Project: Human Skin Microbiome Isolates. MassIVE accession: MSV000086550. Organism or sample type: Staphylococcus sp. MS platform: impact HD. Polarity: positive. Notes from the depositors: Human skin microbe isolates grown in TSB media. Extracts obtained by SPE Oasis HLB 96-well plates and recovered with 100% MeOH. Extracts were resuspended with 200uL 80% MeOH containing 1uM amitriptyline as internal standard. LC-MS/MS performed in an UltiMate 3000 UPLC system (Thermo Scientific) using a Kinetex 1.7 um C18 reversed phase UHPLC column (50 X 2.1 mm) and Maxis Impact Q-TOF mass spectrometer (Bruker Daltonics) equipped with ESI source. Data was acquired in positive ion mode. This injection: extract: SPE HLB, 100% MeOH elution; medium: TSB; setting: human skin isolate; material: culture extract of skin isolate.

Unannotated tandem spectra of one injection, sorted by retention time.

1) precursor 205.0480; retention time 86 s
90.9152 8
91.0232 13
103.0234 23
118.0371 10
120.0520 100
130.9745 9
131.0212 9
132.0532 22
132.9313 20
142.9287 9
144.0561 11
146.0359 14
150.9449 17
164.9597 11

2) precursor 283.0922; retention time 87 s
70.0300 6
82.9467 3
98.9441 14
100.9611 4
110.0437 7
112.9615 7
115.0558 4
116.9578 4
120.0540 4
130.9743 100
148.9867 58
166.9993 17
191.0019 41
209.0131 23

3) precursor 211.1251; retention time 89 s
70.0295 66
86.0629 16
98.0289 37
104.9858 7
114.0623 36
122.9937 16
134.9962 11
138.1017 95
153.0408 15
154.0491 100
155.1293 15
183.1270 20
194.0996 8
211.1240 58

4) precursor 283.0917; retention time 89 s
70.0298 7
84.0480 6
98.9445 14
100.9602 3
110.0408 7
112.9613 13
120.0518 5
127.0600 4
129.0745 4
130.9747 100
148.9869 72
166.9985 30
191.0027 38
209.0145 24

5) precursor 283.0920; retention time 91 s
70.0287 11
84.0466 7
98.9440 27
110.0416 7
112.9631 6
115.0597 6
116.9567 10
118.9722 6
130.9738 100
148.9872 71
155.0588 6
166.9991 32
191.0021 56
209.0147 17

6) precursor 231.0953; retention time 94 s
118.0360 8
130.0379 22
143.0472 49
144.0542 10
146.0351 10
154.0408 15
156.0562 14
157.0637 13
158.0722 100
159.0742 6
167.0489 7
168.0577 40
169.0629 4
188.0493 5

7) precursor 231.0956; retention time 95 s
118.0365 6
130.0381 20
134.9964 4
143.0474 57
144.0538 11
146.0347 12
154.0412 16
156.0566 11
157.0642 12
158.0724 100
159.0753 8
167.0508 6
168.0575 32
169.0633 6

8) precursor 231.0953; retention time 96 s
117.0303 3
118.0372 6
130.0378 22
143.0472 52
144.0536 10
146.0343 9
154.0406 13
156.0563 12
157.0641 12
158.0723 100
159.0754 6
167.0500 8
168.0576 33
169.0611 4

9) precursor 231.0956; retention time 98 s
118.0370 7
130.0380 24
134.9959 5
143.0474 57
144.0535 13
146.0339 9
154.0403 13
156.0567 14
157.0648 11
158.0721 100
159.0740 8
167.0497 6
168.0577 31
169.0662 6

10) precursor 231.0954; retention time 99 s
118.0368 6
130.0373 17
143.0472 52
144.0534 11
146.0356 10
154.0406 12
156.0564 14
157.0637 10
158.0026 4
158.0723 100
159.0751 6
167.0504 7
168.0578 31
169.0642 5

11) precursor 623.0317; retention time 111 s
289.9301 8
331.9432 13
351.9505 9
393.9628 24
413.9696 14
415.9658 14
455.9822 20
457.9793 7
475.9889 24
477.9853 38
540.0038 100
541.0055 9
558.0147 32
623.0316 78

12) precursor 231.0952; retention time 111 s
125.0427 21
130.0379 17
143.0479 49
144.0544 11
146.0361 10
153.0784 8
154.0396 13
156.0571 11
157.0651 8
158.0719 100
159.0774 7
167.0494 9
168.0578 32
181.0740 10

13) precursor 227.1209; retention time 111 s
86.0262 22
114.0256 15
124.9913 15
125.0429 100
130.0372 15
134.9953 20
136.0847 13
136.9928 12
143.0483 38
153.0779 20
158.0723 39
170.0457 15
181.0743 50
227.1214 34

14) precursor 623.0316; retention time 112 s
289.9301 7
331.9419 14
351.9509 9
393.9632 26
413.9702 17
415.9661 15
455.9822 22
457.9794 7
475.9886 25
477.9849 38
540.0034 100
541.0062 9
558.0151 33
623.0319 81

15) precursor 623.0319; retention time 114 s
289.9300 8
331.9436 15
351.9506 11
393.9635 24
413.9705 17
415.9655 14
455.9823 21
457.9785 7
475.9899 26
477.9850 38
540.0038 100
541.0070 9
558.0155 33
623.0319 82

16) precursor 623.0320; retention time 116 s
289.9298 7
331.9425 13
351.9498 9
393.9630 26
413.9703 16
415.9663 14
455.9823 21
457.9794 6
475.9889 23
477.9849 39
540.0034 100
541.0067 9
558.0150 34
623.0316 77

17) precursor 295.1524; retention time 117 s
70.0302 8
84.0464 5
86.0633 5
91.0214 19
107.0192 8
119.0205 18
120.0531 12
130.9722 9
136.0491 100
137.0533 8
164.0671 6
186.0657 5
203.1009 5
231.0941 18

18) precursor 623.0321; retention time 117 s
289.9305 9
331.9438 15
351.9507 10
393.9630 27
413.9702 18
415.9655 16
455.9822 22
457.9785 8
475.9884 26
477.9847 44
540.0036 100
541.0059 9
558.0146 35
623.0317 79

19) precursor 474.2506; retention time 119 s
70.0278 16
102.0244 22
129.0747 40
166.0616 38
183.0904 19
187.0860 62
201.1037 89
202.1068 19
212.0725 53
226.0636 18
229.1008 100
246.1282 40
294.1338 35
344.1364 15

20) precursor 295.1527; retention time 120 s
91.0218 27
109.0372 4
110.0398 4
119.0197 29
129.0749 6
130.0355 4
132.9299 5
136.0496 100
137.0519 9
148.9871 5
164.0704 4
197.1071 5
203.9980 4
231.0932 9

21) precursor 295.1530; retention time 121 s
70.0287 8
84.0466 11
86.0628 15
91.0220 33
100.0450 7
110.0407 16
119.0212 28
120.0527 9
129.0755 12
136.0489 100
137.0513 7
175.0631 10
203.1005 9
231.0934 17

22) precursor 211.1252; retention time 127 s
70.0295 68
72.0095 11
98.0286 45
104.9831 10
111.9973 12
114.0621 27
122.9956 19
134.9967 12
138.1019 61
153.0408 23
154.0491 100
155.1307 18
183.1267 29
211.1260 65

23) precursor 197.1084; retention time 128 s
70.0298 41
72.0450 19
98.0281 43
98.9431 32
124.0847 71
124.9912 11
132.9316 33
134.9710 12
141.1121 21
150.9447 21
153.0400 17
154.0492 100
169.1110 24
197.1086 25

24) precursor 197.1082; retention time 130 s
70.0289 46
72.9021 9
98.0275 24
98.9437 14
100.0444 12
124.0839 49
124.9915 10
132.9309 32
141.1123 13
150.9424 15
153.0401 9
154.0490 100
169.1109 21
197.1085 36

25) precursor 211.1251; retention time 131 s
70.0292 58
86.0642 19
98.0283 34
110.0312 10
114.0623 20
122.9954 16
134.9965 15
138.1016 100
153.0403 13
154.0491 90
155.1300 16
168.0595 11
183.1264 24
211.1254 63

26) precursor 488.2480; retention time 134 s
70.0292 39
104.0220 28
120.0525 69
147.0515 83
171.0535 22
183.1274 63
211.1249 26
217.1153 41
244.1121 100
245.1122 48
260.1444 25
341.1700 61
342.1747 48
357.2034 27

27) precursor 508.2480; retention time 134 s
70.0290 22
110.0413 100
115.0569 18
127.0600 16
129.0747 28
155.0561 23
169.1113 19
189.0659 23
209.0842 19
213.1038 18
227.0965 55
391.2005 34
419.1931 16
508.2474 34

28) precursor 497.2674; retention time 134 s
70.0292 19
127.0585 44
129.0741 13
133.0338 10
143.0568 7
155.0568 63
156.0613 8
169.1106 7
171.0535 7
183.1269 8
189.0648 10
213.0672 17
230.0958 100
231.0986 15

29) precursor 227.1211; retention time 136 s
70.0290 3
84.0108 2
84.0465 4
86.0265 3
86.0626 4
125.0434 51
143.0468 3
153.0786 13
153.1140 3
158.0714 3
168.0561 3
181.0753 100
182.0783 4
227.1200 3

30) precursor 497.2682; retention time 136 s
70.0298 16
110.0412 10
115.0575 8
127.0590 43
129.0748 15
133.0333 9
155.0565 67
156.0581 9
169.1106 8
171.0526 14
189.0648 9
213.0690 16
230.0956 100
231.0972 12

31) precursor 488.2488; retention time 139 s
70.0294 34
104.0222 45
120.0522 41
130.0228 36
147.0513 94
183.1278 100
201.0859 35
211.1251 34
229.0832 30
244.1130 66
260.1447 29
341.1718 41
342.1736 53
357.2038 40

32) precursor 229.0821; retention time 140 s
70.0297 4
84.0109 4
115.0249 7
125.0430 49
142.0388 6
143.0468 9
153.0779 11
158.0722 11
168.0567 7
181.0753 100
182.0766 4
183.0699 88
184.0731 6
229.0794 4

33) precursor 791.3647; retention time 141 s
129.0752 61
171.0511 31
299.1595 34
382.2021 26
400.2100 30
483.2510 41
501.2639 39
545.2562 30
556.3041 29
614.2945 40
632.3071 54
633.3082 26
676.2977 55
791.3637 100

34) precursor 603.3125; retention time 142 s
70.0294 8
129.0741 6
136.0491 10
147.0515 20
169.1103 16
171.0533 6
197.1086 20
227.0842 5
233.1118 7
244.1127 100
245.1159 17
261.1094 7
407.1843 10
603.3116 17

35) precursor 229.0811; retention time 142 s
70.0293 2
115.0248 5
125.0431 26
142.0392 6
143.0476 3
146.0342 3
153.0770 8
158.0723 4
168.0463 3
181.0749 55
182.0766 3
183.0697 100
184.0723 9
229.0796 4

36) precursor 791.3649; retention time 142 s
129.0747 43
212.1214 24
299.1581 32
338.1708 27
400.2107 24
483.2514 27
501.2598 25
556.3033 24
614.2963 36
632.3057 56
633.3074 26
658.2872 23
676.2982 39
791.3606 100

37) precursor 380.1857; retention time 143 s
70.0294 19
84.0103 12
129.0757 11
130.0228 59
147.0513 30
183.1029 10
183.1278 12
213.0682 13
227.0953 12
255.0925 19
272.1208 100
273.1241 10
315.1664 53
375.1725 37

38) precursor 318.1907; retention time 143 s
70.0296 5
72.0451 13
84.0474 8
86.0630 10
87.0219 5
110.0415 8
114.0622 22
120.0519 6
127.0576 5
129.0738 8
130.0377 4
156.0548 4
159.0887 100
160.0915 5

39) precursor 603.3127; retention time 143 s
70.0294 8
136.0490 10
147.0510 17
169.1111 15
171.0540 5
197.1084 20
227.0845 6
233.1116 6
244.1126 100
245.1158 14
261.1069 6
407.1852 8
504.2404 4
603.3119 17

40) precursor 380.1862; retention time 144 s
70.0292 17
84.0112 12
129.0757 11
130.0226 52
147.0510 31
183.1024 10
183.1279 12
213.0687 10
227.0967 11
255.0936 17
272.1204 100
273.1236 15
315.1651 51
375.1723 35

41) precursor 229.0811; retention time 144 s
115.0252 7
125.0439 12
142.0385 5
153.0774 3
168.0461 3
181.0753 25
183.0700 100
184.0742 8
229.0784 6

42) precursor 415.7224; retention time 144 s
70.0294 30
115.0574 17
120.0527 14
129.0751 21
136.0485 30
143.0918 46
155.0579 14
171.0545 14
175.0958 38
226.1017 25
233.1111 61
383.1964 30
400.2220 100
401.2260 21

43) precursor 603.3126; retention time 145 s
70.0292 9
136.0497 10
147.0514 18
169.1105 13
197.1079 18
227.0852 6
233.1109 7
244.1128 100
245.1155 15
261.1076 7
360.1824 4
407.1855 8
504.2424 4
603.3129 17

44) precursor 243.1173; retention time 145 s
70.0301 10
84.0107 100
86.0637 49
97.0074 7
98.9441 22
105.0386 6
110.0418 8
116.9573 9
120.0525 26
132.0757 19
154.0469 8
197.1082 6
199.0691 8
227.0682 26

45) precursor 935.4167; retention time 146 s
203.0826 31
213.0680 10
269.1102 25
274.1248 12
284.1112 32
287.1218 32
450.1926 16
486.2152 100
487.2175 24
649.2830 17
715.3072 14
733.3165 51
734.3216 22
935.4168 33

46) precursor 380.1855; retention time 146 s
70.0295 22
84.0109 15
84.0472 12
129.0750 21
130.0224 58
147.0512 36
183.1016 12
183.1267 17
213.0679 14
255.0946 19
272.1208 100
273.1234 12
315.1661 52
375.1721 40

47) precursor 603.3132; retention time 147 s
70.0291 9
136.0493 9
147.0513 18
169.1107 14
197.1082 19
227.0848 6
233.1117 7
244.1129 100
245.1160 14
261.1089 6
360.1830 4
407.1854 8
504.2422 5
603.3127 16

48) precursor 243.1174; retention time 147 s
84.0104 100
86.0630 70
97.0074 17
98.9442 29
120.0517 24
122.9983 20
132.0748 21
139.0319 12
154.0484 14
166.0459 21
167.0285 14
184.0570 14
199.0690 19
227.0670 86

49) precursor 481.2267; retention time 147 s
70.0298 17
86.0633 33
115.0578 14
120.0524 17
127.0585 21
129.0748 30
136.0490 82
148.0355 22
155.0573 21
171.0535 25
193.0763 100
194.0786 13
221.0739 23
261.1287 24

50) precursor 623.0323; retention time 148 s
171.0546 7
289.9307 10
331.9433 15
351.9499 11
393.9634 27
413.9706 16
415.9656 14
455.9818 21
475.9889 26
477.9852 40
540.0034 100
541.0064 11
558.0146 34
623.0316 88

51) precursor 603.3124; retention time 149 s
70.0293 16
127.0590 16
129.0751 13
136.0496 11
147.0512 17
155.0569 19
169.1106 15
171.0534 16
189.0662 15
197.1081 21
244.1127 100
245.1145 13
407.1855 9
603.3116 15

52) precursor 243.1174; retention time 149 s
84.0107 77
86.0630 55
97.0081 28
98.9439 28
105.0391 19
116.9560 15
120.0524 20
122.9993 27
132.0757 15
139.0315 14
166.0447 16
184.0585 16
199.0697 27
227.0676 100

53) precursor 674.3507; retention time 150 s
70.0291 4
147.0513 11
155.0569 3
171.0540 3
171.0901 3
227.0852 4
233.1112 14
244.1129 100
245.1156 14
261.1083 8
268.1508 6
407.1860 5
504.2413 17
505.2432 6

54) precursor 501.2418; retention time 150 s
70.0290 15
115.0574 8
127.0589 8
129.0749 17
130.0224 12
143.0557 7
147.0510 49
155.0569 14
171.0539 12
187.0652 14
227.0846 12
230.1109 10
244.1123 100
245.1158 18

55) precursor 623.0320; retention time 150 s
171.0540 7
289.9300 6
331.9435 12
351.9505 9
393.9626 24
413.9697 16
415.9657 13
455.9820 18
475.9882 22
477.9852 40
540.0037 100
541.0071 8
558.0148 31
623.0318 88

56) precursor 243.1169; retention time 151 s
70.0291 18
84.0474 19
86.0635 20
96.9782 13
97.0085 20
98.9438 36
116.9563 27
120.0518 28
122.9982 23
139.0318 15
154.0485 14
184.0561 15
209.0559 13
227.0673 100

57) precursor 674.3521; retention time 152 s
70.0293 3
143.0924 3
147.0512 12
171.0898 3
227.0849 4
233.1114 14
234.1147 2
244.1127 100
245.1158 13
261.1082 8
268.1507 5
407.1855 5
504.2413 18
505.2446 6

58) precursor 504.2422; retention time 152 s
70.0294 19
86.0633 9
120.0523 9
127.0594 10
129.0742 14
130.0230 14
147.0511 52
155.0570 12
159.0670 8
171.0529 17
187.0645 14
227.0857 11
244.1124 100
245.1148 17

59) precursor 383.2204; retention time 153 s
70.0292 14
84.0463 2
86.0632 5
110.0415 3
116.0418 8
127.0589 99
128.0622 6
129.0744 3
136.0487 2
155.0571 100
156.0599 7
183.1278 3
240.1538 6
268.1505 4

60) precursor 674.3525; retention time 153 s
70.0292 3
143.0921 3
147.0513 13
171.0903 3
227.0854 4
233.1113 15
234.1141 2
244.1127 100
245.1157 13
261.1080 8
268.1507 5
407.1853 5
504.2411 15
505.2446 5

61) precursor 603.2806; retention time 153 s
70.0291 13
130.0224 15
147.0511 53
171.0535 28
183.1277 100
184.1310 13
211.1251 47
212.1275 7
219.0615 27
247.0584 23
260.1453 27
344.1173 19
357.2037 68
358.2062 16

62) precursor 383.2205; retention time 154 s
70.0294 13
86.0636 5
110.0410 4
116.0414 8
127.0590 100
128.0625 8
129.0737 3
155.0571 99
156.0593 6
169.1092 2
183.1274 3
215.1203 9
240.1534 4
268.1499 3

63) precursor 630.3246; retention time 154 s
70.0293 9
129.0750 11
147.0513 19
171.0532 9
197.1084 11
217.1005 18
227.0857 8
240.1172 9
244.1128 100
245.1148 14
312.1796 11
391.1899 9
411.2518 14
630.3243 20

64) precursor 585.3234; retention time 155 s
70.0292 14
115.0578 14
148.0354 18
169.1108 22
197.1084 33
198.1049 25
226.1011 100
227.1038 16
325.1760 25
339.1926 28
371.1837 15
486.2517 47
487.2556 16
585.3229 35

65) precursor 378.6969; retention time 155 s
70.0292 26
84.0471 29
110.0416 93
127.0593 19
129.0749 81
155.0570 23
166.0379 41
209.0729 21
223.1371 19
226.1014 16
234.1063 23
235.1029 16
251.1343 42
263.1241 100

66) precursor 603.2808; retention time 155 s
70.0292 18
129.0748 13
130.0229 15
147.0510 58
171.0542 39
183.1279 100
184.1311 15
211.1248 44
219.0618 27
247.0588 24
260.1454 29
344.1165 17
357.2036 63
358.2056 14

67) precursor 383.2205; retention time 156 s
70.0295 23
86.0630 10
110.0417 10
116.0414 6
120.0523 7
127.0591 100
128.0619 6
129.0744 10
136.0495 5
155.0571 98
156.0602 8
169.1107 6
215.1199 28
272.1455 7

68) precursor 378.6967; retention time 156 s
70.0296 26
84.0472 33
110.0416 99
120.0525 21
129.0749 85
166.0377 46
223.1372 21
226.1013 19
234.1068 24
235.1023 17
251.1344 41
263.1241 100
264.1269 15
339.1919 14

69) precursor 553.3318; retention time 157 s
70.0293 4
130.0230 3
147.0513 20
169.1106 4
183.1279 15
197.1082 3
211.1251 24
212.1281 3
227.0848 6
244.1127 100
245.1153 14
310.2002 4
343.1874 3
553.3322 10

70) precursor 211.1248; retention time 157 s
70.0291 33
86.0630 26
98.0285 28
114.0616 12
127.0592 4
137.0445 6
138.1015 51
153.0412 16
154.0492 100
155.0549 7
155.1298 18
183.1274 30
194.0963 5
211.1250 35

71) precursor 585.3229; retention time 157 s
70.0294 26
115.0575 23
129.0746 33
148.0352 21
155.0571 36
171.0539 51
189.0660 24
197.1086 37
198.1044 23
226.1011 100
325.1757 23
339.1924 28
486.2520 47
585.3207 34

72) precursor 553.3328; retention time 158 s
70.0292 6
130.0227 5
147.0513 24
169.1105 4
183.1278 17
197.1083 3
211.1252 26
212.1282 4
227.0852 7
244.1128 100
245.1156 14
310.2006 4
343.1874 3
553.3314 8

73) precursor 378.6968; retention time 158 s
70.0291 26
84.0473 31
110.0416 77
120.0527 20
129.0749 75
166.0380 42
209.0717 14
223.1375 18
226.1009 16
234.1066 25
235.1031 15
251.1344 43
263.1242 100
339.1928 14

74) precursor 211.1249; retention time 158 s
70.0296 32
86.0634 22
98.0287 24
114.0620 14
127.0593 4
137.0447 6
138.1016 44
153.0411 11
154.0491 100
155.0551 7
155.1300 16
183.1275 25
194.0968 5
211.1247 34

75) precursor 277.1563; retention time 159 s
70.0291 41
84.0110 29
86.0631 18
120.0524 100
121.0550 9
130.0228 24
147.0510 20
166.0632 24
169.1110 24
183.1276 42
197.1080 8
211.1250 46
227.0851 14
244.1119 16

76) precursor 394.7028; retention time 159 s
84.0108 40
86.0633 62
102.0242 47
112.0575 24
132.0750 72
197.1083 48
227.0853 22
241.1131 89
243.1175 48
258.1409 34
269.1101 48
286.1375 100
371.2316 96
372.2335 20

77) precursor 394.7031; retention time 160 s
84.0110 36
86.0632 58
102.0241 48
112.0575 22
132.0750 65
197.1084 44
227.0846 20
241.1127 81
243.1174 48
258.1409 33
269.1104 47
286.1381 100
371.2315 87
372.2348 19

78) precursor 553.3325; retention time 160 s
70.0293 12
120.0521 6
127.0593 9
129.0754 13
147.0511 24
155.0570 13
169.1110 7
171.0541 12
183.1277 19
211.1246 28
227.0859 9
244.1128 100
245.1135 14
553.3309 7

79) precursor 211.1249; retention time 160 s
70.0291 61
72.0091 10
86.0635 15
98.0282 30
114.0621 37
127.0587 8
138.1015 61
153.0404 13
154.0493 100
155.1297 12
166.0993 13
183.1273 31
194.0976 10
211.1245 71

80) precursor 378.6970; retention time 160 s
70.0293 27
84.0470 37
110.0413 87
120.0517 32
129.0747 100
166.0381 45
209.0733 17
223.1373 16
226.1007 20
234.1058 28
235.1023 16
251.1346 51
263.1232 96
339.1921 16

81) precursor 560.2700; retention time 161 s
70.0293 10
120.0524 16
141.0765 29
142.0798 3
155.0574 2
169.0744 40
170.0776 5
217.1151 9
245.0970 100
246.1006 13
298.1425 4
316.1536 7
392.1737 8
560.2682 7

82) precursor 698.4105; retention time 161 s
183.1277 44
211.1251 54
217.0999 62
226.1013 14
268.1516 22
294.1681 20
312.1798 100
313.1831 17
318.1542 41
383.2209 18
482.2934 22
486.2505 12
528.3000 45
529.3030 13

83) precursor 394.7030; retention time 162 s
70.0293 25
84.0107 43
86.0633 100
102.0243 56
120.0519 38
129.0750 42
132.0747 66
197.1079 37
241.1125 77
243.1171 42
258.1407 37
269.1097 47
286.1380 98
371.2315 82

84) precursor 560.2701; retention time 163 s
70.0292 10
120.0523 16
129.0750 4
141.0764 29
155.0572 3
169.0743 40
170.0767 4
217.1149 8
245.0972 100
246.1005 13
298.1423 5
316.1540 7
392.1729 9
560.2689 7

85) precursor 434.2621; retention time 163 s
70.0291 18
129.0750 25
130.0224 13
147.0512 39
169.1104 11
216.1152 18
227.0846 13
244.1126 100
245.1151 13
247.0942 19
297.1794 11
315.1909 12
353.2082 10
428.2807 13

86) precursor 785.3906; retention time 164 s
129.0753 25
155.0569 31
171.0537 27
201.0861 28
229.0836 65
240.1188 22
342.1744 21
369.1680 24
417.2103 69
418.2107 21
521.2681 23
597.2695 34
710.3572 38
785.3898 100

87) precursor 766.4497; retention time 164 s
129.0750 57
169.1106 26
197.1084 29
268.1512 18
399.2531 38
400.2565 10
439.2234 8
465.2415 12
536.3161 11
564.3123 26
565.3159 8
635.3524 15
764.4318 13
766.4485 100

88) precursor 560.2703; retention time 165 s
70.0294 31
86.0266 20
86.0629 21
115.0571 20
120.0523 33
127.0590 20
129.0753 28
141.0764 30
143.0557 20
155.0571 24
169.0745 43
171.0536 37
244.1121 16
245.0967 100

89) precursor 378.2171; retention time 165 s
70.0294 26
120.0522 100
127.0590 18
129.0744 26
147.0878 27
155.0571 65
183.1281 36
217.1158 17
226.1364 19
244.1487 99
252.1179 22
304.6792 15
337.2131 40
365.2092 17

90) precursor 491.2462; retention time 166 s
70.0293 20
72.0453 6
102.0243 6
120.0526 6
166.0632 9
181.0757 7
201.1034 20
202.1065 3
209.0726 5
217.1156 3
229.1006 6
263.1240 100
264.1273 21
279.1201 3

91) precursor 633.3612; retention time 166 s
70.0295 10
129.0753 10
130.0226 15
136.0491 22
147.0513 61
171.0540 11
183.1279 100
184.1309 14
211.1250 52
249.1438 20
260.1457 32
277.1408 10
357.2038 95
358.2067 25
